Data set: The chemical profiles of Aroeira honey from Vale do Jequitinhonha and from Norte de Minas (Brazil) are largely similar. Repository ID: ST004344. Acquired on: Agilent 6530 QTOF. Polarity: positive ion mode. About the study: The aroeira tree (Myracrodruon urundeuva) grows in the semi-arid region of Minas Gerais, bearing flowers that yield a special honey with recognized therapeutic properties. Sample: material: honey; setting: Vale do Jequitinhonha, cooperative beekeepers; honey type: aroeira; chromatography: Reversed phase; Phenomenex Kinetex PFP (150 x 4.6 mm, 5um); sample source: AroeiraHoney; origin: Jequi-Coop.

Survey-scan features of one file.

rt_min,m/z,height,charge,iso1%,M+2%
2.71,214.107,8.4e3,-,-,-
2.71,160.037,7.5e3,-,-,-
2.71,397.043,4.4e3,-,-,-
2.72,162.112,1.9e5,1,8,-
2.72,182.034,8.4e3,-,-,-
2.72,300.106,7.3e3,-,-,-
2.73,362.097,2.6e4,2,30,-
2.73,130.086,1.0e4,-,-,-
2.73,201.007,4.6e3,-,-,-
2.74,191.039,1.8e4,1,9,-
2.74,707.220,8.9e3,1,26,-
2.74,157.008,6.2e3,-,-,-
2.74,349.072,5.2e3,-,-,-
2.74,259.039,4.9e3,-,-,-
2.74,281.070,1.4e4,2,29,-
2.74,158.997,6.3e3,-,-,-
2.74,155.020,4.8e3,-,-,-
2.75,203.053,4.6e4,-,-,-
2.75,216.979,5.5e3,-,-,-
2.76,170.996,8.3e3,-,-,-
2.77,200.044,8.8e3,-,-,-
2.77,143.019,5.0e3,-,-,-
2.78,186.969,7.2e3,-,-,-
2.79,385.092,5.5e3,-,-,-
2.79,112.050,5.9e3,-,-,-
2.79,215.049,5.5e3,-,-,-
2.80,206.044,6.7e3,-,-,-
2.80,125.022,4.6e3,-,-,-
2.80,174.969,4.5e3,-,-,-
2.81,296.076,7.9e3,2,34,-
2.81,189.008,6.1e3,-,-,-
2.82,292.140,7.5e3,1,19,-
2.83,233.064,6.9e4,1,8,2
2.83,111.044,1.3e4,-,-,-
2.83,230.055,4.8e3,-,-,-
2.84,115.039,8.2e3,-,-,-
2.86,395.116,4.3e4,1,16,-
2.87,110.975,1.1e4,-,-,-
2.87,319.063,9.3e3,1,14,-
2.87,380.125,6.3e3,-,-,-
2.88,108.044,1.1e4,-,-,-
2.88,440.176,7.1e3,-,-,-
2.89,363.090,2.9e4,1,14,-
2.90,106.066,6.1e3,-,-,-
2.91,435.058,5.1e3,1,21,41
2.91,270.967,4.7e3,-,-,-
2.92,347.095,5.4e4,1,16,-
2.93,379.121,3.8e4,-,-,-
2.95,144.102,1.1e5,1,9,1
2.95,291.105,1.2e4,-,-,-
2.95,349.109,8.0e3,-,-,-
2.98,345.080,9.1e3,-,-,-
2.98,305.084,7.3e3,-,-,-
2.99,217.068,1.0e4,-,-,-
3.00,335.095,8.5e3,1,15,-
3.02,321.116,2.1e4,1,12,-
3.03,317.085,5.6e3,1,17,-
3.04,317.121,1.1e4,1,14,-
3.04,172.097,5.1e3,-,-,-
3.06,146.090,4.8e3,-,-,-
3.08,106.065,6.8e3,1,14,-
3.10,130.086,2.0e4,1,8,-
3.10,407.116,5.5e3,1,22,17
3.11,156.102,4.4e3,-,-,-
3.12,136.062,7.6e4,1,9,-
3.12,119.035,8.9e3,1,7,-
3.12,245.064,9.4e3,1,12,-
3.12,298.115,4.6e3,1,24,-
3.13,302.127,5.8e3,-,-,-
3.14,275.074,2.0e4,1,11,-
3.15,262.129,1.4e5,1,13,2
3.15,280.139,2.3e4,1,15,3
3.15,244.118,1.1e4,1,18,-
3.16,216.123,1.6e4,-,-,-
3.16,123.055,7.2e3,-,-,-
3.16,234.135,5.1e3,-,-,-
3.18,218.139,9.1e3,1,17,-
3.19,124.039,1.3e4,1,9,-
3.23,149.023,6.3e4,1,9,2
3.23,152.071,8.3e3,-,-,-
3.23,106.065,8.2e3,-,-,-
3.23,301.141,3.6e4,1,18,7
3.23,922.010,1.8e4,1,23,-
3.28,144.102,2.6e4,1,9,-
3.34,217.069,8.0e3,-,-,-
3.35,245.064,1.6e4,1,10,-
3.35,146.118,5.5e3,-,-,-
3.36,128.071,1.7e4,-,-,-
3.36,442.192,6.3e3,1,18,-
3.37,218.139,1.2e5,1,12,-
3.37,236.149,3.6e4,1,11,7
3.37,124.039,1.2e4,-,-,-
3.37,407.116,1.0e4,1,15,-
3.37,437.126,8.7e3,1,19,-
3.37,292.150,7.5e3,-,-,-
3.37,182.081,7.1e3,-,-,-
3.37,294.102,6.3e3,-,-,-
3.37,363.090,6.0e3,-,-,-
3.37,465.121,6.0e3,1,18,-
3.37,360.165,5.1e3,-,-,-
